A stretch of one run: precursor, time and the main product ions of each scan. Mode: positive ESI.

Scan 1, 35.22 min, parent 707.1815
223.064:0.27
355.071:0.80
356.071:0.33
357.070:1.00
359.031:0.22
371.101:0.22
372.103:0.28
373.099:0.34
429.087:0.20
431.087:0.25

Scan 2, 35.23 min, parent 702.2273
223.064:0.45
226.951:0.27
297.082:0.22
299.064:0.30
355.070:1.00
356.071:0.32
359.029:0.33
371.102:0.39
429.090:0.34
430.092:0.21

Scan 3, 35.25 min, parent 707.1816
223.065:0.30
299.067:0.44
355.073:1.00
356.070:0.60
357.070:0.56
358.067:0.31
360.028:0.32
361.027:0.31
373.107:0.33
431.095:0.41

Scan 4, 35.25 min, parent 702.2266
223.064:0.39
226.953:0.31
299.062:0.31
355.070:1.00
356.071:0.32
357.069:0.29
359.030:0.37
371.101:0.45
429.091:0.32
430.088:0.27

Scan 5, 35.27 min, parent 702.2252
223.065:0.60
226.952:0.34
299.063:0.21
355.072:1.00
356.071:0.48
357.071:0.23
359.028:0.36
371.102:0.45
372.102:0.19
429.090:0.36

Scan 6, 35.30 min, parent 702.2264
223.063:0.33
226.951:0.32
297.083:0.24
299.061:0.27
355.070:1.00
356.071:0.43
357.068:0.21
359.029:0.22
371.101:0.30
429.089:0.30

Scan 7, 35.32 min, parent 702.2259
223.065:0.34
226.951:0.21
297.083:0.21
299.062:0.31
355.071:1.00
356.069:0.26
357.068:0.22
359.029:0.37
371.103:0.41
429.089:0.29

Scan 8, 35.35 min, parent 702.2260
223.065:0.45
226.951:0.30
281.054:0.22
297.082:0.21
299.063:0.47
355.070:1.00
356.072:0.37
359.028:0.32
371.103:0.41
429.089:0.40

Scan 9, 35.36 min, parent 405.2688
158.973:0.65
184.072:0.53
209.066:0.56
210.079:0.62
264.268:0.38
293.142:1.00
363.179:0.79
387.243:0.62

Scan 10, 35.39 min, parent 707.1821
223.066:0.44
224.066:0.39
225.059:0.35
299.073:0.41
355.072:0.79
356.071:0.80
357.070:1.00
361.028:0.32
371.101:0.34
373.100:0.78

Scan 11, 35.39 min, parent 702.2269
223.064:0.52
226.952:0.26
299.063:0.24
355.071:1.00
356.072:0.35
359.029:0.34
360.030:0.18
371.102:0.45
372.106:0.19
429.090:0.31

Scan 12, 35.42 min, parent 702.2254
223.065:0.54
226.952:0.30
297.084:0.24
299.064:0.34
355.071:1.00
356.073:0.35
357.069:0.29
359.029:0.40
371.103:0.46
429.090:0.41

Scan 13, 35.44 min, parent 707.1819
223.063:0.50
297.091:0.25
355.072:1.00
356.070:0.90
357.069:1.00
359.065:0.28
365.137:0.48
372.106:0.26
373.104:0.30
431.087:0.33

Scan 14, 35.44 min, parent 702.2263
223.064:0.45
226.951:0.26
281.053:0.20
299.063:0.37
355.071:1.00
356.071:0.38
357.068:0.21
359.029:0.25
371.102:0.48
429.091:0.42

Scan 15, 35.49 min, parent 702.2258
223.062:0.37
226.952:0.29
297.084:0.25
299.062:0.36
355.070:1.00
356.073:0.30
357.069:0.21
359.027:0.24
371.102:0.38
429.090:0.34

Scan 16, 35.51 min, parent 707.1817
223.064:0.53
225.060:0.41
355.071:0.68
356.072:0.75
357.069:1.00
358.069:0.50
359.033:0.44
365.136:0.58
373.101:0.58
431.087:0.51

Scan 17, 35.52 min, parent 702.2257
223.064:0.45
226.952:0.20
299.062:0.34
355.071:1.00
356.071:0.34
357.069:0.22
359.029:0.31
371.100:0.37
429.088:0.28
430.092:0.18

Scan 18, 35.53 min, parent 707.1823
223.063:0.37
225.059:0.29
355.070:0.63
356.070:0.84
357.071:1.00
359.030:0.27
365.135:0.63
371.098:0.34
373.096:0.29
431.087:0.42

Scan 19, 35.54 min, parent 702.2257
223.065:0.56
226.952:0.21
299.063:0.24
355.071:1.00
356.071:0.36
357.069:0.23
359.031:0.19
371.103:0.41
429.089:0.35
430.090:0.18

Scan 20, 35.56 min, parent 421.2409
141.085:0.08
146.982:0.90
147.979:0.08
203.045:0.25
204.046:0.06
221.054:0.44
222.058:0.08
321.144:1.00
322.146:0.13
323.149:0.07

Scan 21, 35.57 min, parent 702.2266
223.064:0.46
226.952:0.27
297.082:0.19
299.062:0.48
355.070:1.00
356.071:0.30
357.067:0.20
359.030:0.27
371.102:0.52
429.090:0.33

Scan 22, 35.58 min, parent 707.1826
223.066:0.47
297.084:0.34
301.061:0.38
341.018:0.36
355.071:1.00
356.072:0.68
357.069:0.87
359.030:0.36
373.096:0.68
433.079:0.34

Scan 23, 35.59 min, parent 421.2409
111.041:0.08
146.982:0.99
147.987:0.13
164.992:0.08
203.046:0.24
221.054:0.76
222.059:0.22
321.144:1.00
322.145:0.14
419.207:0.07

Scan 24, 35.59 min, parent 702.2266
223.064:0.36
226.951:0.31
299.062:0.28
355.071:1.00
356.071:0.44
359.030:0.26
371.102:0.52
372.102:0.30
429.089:0.36
430.091:0.26

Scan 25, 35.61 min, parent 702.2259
223.065:0.55
226.952:0.21
297.083:0.20
299.062:0.39
355.071:1.00
356.071:0.42
357.070:0.25
359.030:0.40
371.101:0.48
429.088:0.37

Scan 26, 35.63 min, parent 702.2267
223.064:0.38
297.083:0.21
299.062:0.32
355.071:1.00
356.070:0.33
357.068:0.27
359.029:0.38
371.101:0.38
372.105:0.19
429.088:0.32

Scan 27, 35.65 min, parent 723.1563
158.960:0.48
176.940:0.43
226.949:1.00
265.957:0.34
270.979:0.39
379.906:0.50

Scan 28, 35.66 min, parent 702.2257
223.064:0.51
226.952:0.19
297.083:0.23
299.062:0.33
355.069:1.00
356.072:0.32
359.027:0.28
371.100:0.43
429.088:0.38
430.091:0.20

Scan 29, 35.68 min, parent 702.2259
223.063:0.44
297.082:0.21
299.063:0.25
355.070:1.00
356.070:0.31
357.068:0.18
359.028:0.34
371.102:0.43
372.103:0.19
429.087:0.31

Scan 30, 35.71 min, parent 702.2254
223.064:0.41
226.952:0.18
299.063:0.35
355.071:1.00
356.071:0.41
357.066:0.22
359.028:0.25
371.102:0.34
429.090:0.30
430.091:0.21

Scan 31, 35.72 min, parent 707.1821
223.063:0.33
225.060:0.29
355.070:0.67
356.071:0.55
357.067:1.00
359.064:0.26
365.137:0.28
371.099:0.29
430.089:0.29
431.089:0.42

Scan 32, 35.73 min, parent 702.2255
223.064:0.44
226.951:0.17
281.053:0.21
297.082:0.16
299.062:0.35
355.071:1.00
356.070:0.30
359.027:0.24
371.102:0.53
429.089:0.38

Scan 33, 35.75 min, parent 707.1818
223.064:0.28
224.064:0.28
355.069:0.80
356.071:0.66
357.072:1.00
358.066:0.35
361.023:0.27
371.102:0.36
373.098:0.28
431.091:0.28

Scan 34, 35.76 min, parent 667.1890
167.055:0.36
221.085:0.41
239.094:0.40
299.061:0.34
355.071:0.70
356.070:0.30
359.028:1.00
360.030:0.35
361.025:0.28
429.088:0.43

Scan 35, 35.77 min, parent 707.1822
223.063:0.36
299.064:0.36
301.061:0.33
355.071:0.77
356.072:0.80
357.067:1.00
358.064:0.30
371.100:0.37
373.100:0.38
430.090:0.28

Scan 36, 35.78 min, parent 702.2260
223.064:0.51
226.951:0.20
297.082:0.21
299.062:0.25
355.070:1.00
356.071:0.35
357.067:0.28
359.029:0.36
371.102:0.39
429.089:0.32

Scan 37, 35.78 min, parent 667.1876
225.043:0.40
239.097:0.54
285.010:0.35
299.057:0.20
341.018:0.49
355.073:0.38
356.067:0.19
359.029:1.00
429.087:0.34
431.085:0.20

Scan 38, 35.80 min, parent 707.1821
223.064:0.52
225.062:0.41
343.011:0.36
355.071:0.79
356.070:0.96
357.067:1.00
358.068:0.42
372.098:0.42
373.100:0.42
430.089:0.45

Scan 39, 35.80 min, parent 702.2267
223.063:0.39
226.951:0.15
297.082:0.14
299.063:0.25
355.070:1.00
356.071:0.26
357.068:0.17
359.028:0.20
371.100:0.38
429.089:0.31

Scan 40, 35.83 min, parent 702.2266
223.064:0.41
226.952:0.18
297.084:0.17
299.062:0.28
355.070:1.00
356.070:0.31
357.067:0.22
359.029:0.25
371.100:0.37
429.085:0.31

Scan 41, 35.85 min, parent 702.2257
223.063:0.50
297.082:0.20
299.062:0.37
355.070:1.00
356.070:0.42
357.069:0.20
359.028:0.29
371.101:0.43
372.103:0.21
429.088:0.30

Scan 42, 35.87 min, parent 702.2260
223.064:0.52
226.951:0.25
299.062:0.33
355.070:1.00
356.072:0.40
357.068:0.22
359.028:0.36
371.101:0.46
372.102:0.20
429.089:0.40

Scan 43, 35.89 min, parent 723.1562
158.968:0.61
200.953:0.76
226.958:1.00
281.052:0.61

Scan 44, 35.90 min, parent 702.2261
223.064:0.42
226.952:0.17
297.084:0.20
299.062:0.22
355.071:1.00
356.072:0.28
357.069:0.19
359.029:0.24
371.103:0.38
429.089:0.34

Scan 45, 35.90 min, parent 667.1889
149.044:0.25
225.042:0.36
226.953:0.32
239.095:0.51
341.018:0.35
355.071:0.55
359.028:1.00
360.030:0.27
361.030:0.24
429.092:0.36

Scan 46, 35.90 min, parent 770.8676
158.963:0.06
159.973:0.06
195.003:0.36
226.952:1.00
227.958:0.08
285.031:0.08
294.938:0.25
362.926:0.14
430.916:0.10
702.852:0.08

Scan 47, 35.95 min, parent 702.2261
223.064:0.47
297.082:0.20
299.061:0.28
355.070:1.00
356.071:0.34
357.069:0.22
359.029:0.34
371.101:0.55
372.101:0.22
429.088:0.29

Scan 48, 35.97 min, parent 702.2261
223.064:0.43
226.951:0.17
297.083:0.18
299.062:0.31
355.069:1.00
356.069:0.29
357.067:0.25
359.027:0.25
371.099:0.37
429.086:0.26

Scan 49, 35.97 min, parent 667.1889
149.046:0.41
239.093:0.32
341.019:0.53
342.020:0.21
355.069:0.47
356.067:0.29
359.029:1.00
360.024:0.43
429.087:0.29
430.089:0.30

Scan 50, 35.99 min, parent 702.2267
223.064:0.35
285.010:0.15
297.083:0.20
299.063:0.33
355.070:1.00
356.070:0.32
357.067:0.17
359.029:0.30
371.100:0.35
429.088:0.34

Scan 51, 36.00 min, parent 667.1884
221.085:0.20
225.045:0.23
239.094:0.28
341.018:0.34
355.069:0.50
356.072:0.19
359.027:1.00
360.029:0.26
361.024:0.19
429.085:0.35

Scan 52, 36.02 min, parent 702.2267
223.064:0.59
297.083:0.15
299.063:0.27
355.070:1.00
356.071:0.38
357.069:0.22
359.029:0.37
371.102:0.38
429.090:0.31
430.091:0.16

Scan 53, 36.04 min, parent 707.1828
223.064:0.46
355.071:0.94
356.071:1.00
357.068:0.98
358.070:0.38
360.028:0.32
361.030:0.36
372.103:0.38
373.100:0.46
431.088:0.45

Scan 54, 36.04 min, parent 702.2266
223.064:0.52
297.083:0.19
299.063:0.36
355.071:1.00
356.071:0.35
357.068:0.27
359.028:0.33
371.101:0.46
372.103:0.19
429.090:0.36

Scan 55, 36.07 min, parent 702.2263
223.065:0.38
226.952:0.14
299.063:0.28
355.071:1.00
356.072:0.33
357.068:0.20
359.029:0.25
371.102:0.46
373.099:0.13
429.089:0.29

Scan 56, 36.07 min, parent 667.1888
149.046:0.38
225.045:0.30
239.092:0.49
341.020:0.28
355.072:0.56
356.068:0.25
359.028:1.00
360.030:0.57
361.029:0.28
429.088:0.29

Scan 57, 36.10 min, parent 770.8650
84.914:0.08
90.979:0.09
158.963:0.25
195.006:0.24
226.953:1.00
227.956:0.29
285.048:0.14
294.939:0.28
362.930:0.47
430.919:0.17

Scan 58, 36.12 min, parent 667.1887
225.042:0.30
226.954:0.26
239.097:0.24
281.054:0.20
341.022:0.34
355.072:0.28
359.031:1.00
360.034:0.19
361.028:0.20
429.092:0.20

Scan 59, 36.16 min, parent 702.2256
223.065:0.39
297.084:0.20
299.064:0.23
355.072:1.00
356.072:0.32
357.070:0.16
359.032:0.20
371.104:0.38
372.106:0.15
429.091:0.36

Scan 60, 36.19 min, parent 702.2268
223.065:0.42
281.051:0.14
297.084:0.23
299.063:0.33
355.072:1.00
356.072:0.46
357.069:0.23
359.030:0.27
371.103:0.43
429.090:0.31

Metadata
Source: Pseudomonas aeruginosa
MS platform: maXis
Study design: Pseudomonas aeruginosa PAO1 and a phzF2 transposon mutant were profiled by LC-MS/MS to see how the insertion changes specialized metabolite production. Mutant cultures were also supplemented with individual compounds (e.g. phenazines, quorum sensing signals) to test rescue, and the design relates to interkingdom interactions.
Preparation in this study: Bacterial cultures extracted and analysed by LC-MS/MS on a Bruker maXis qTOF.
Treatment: pyocyanin
Strain: PAO1 phzF2 transposon mutant
Genotype: phzF2 transposon insertion mutant
Data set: Paeruginosa PAO1 - PhzF2 metabolomics
Accession: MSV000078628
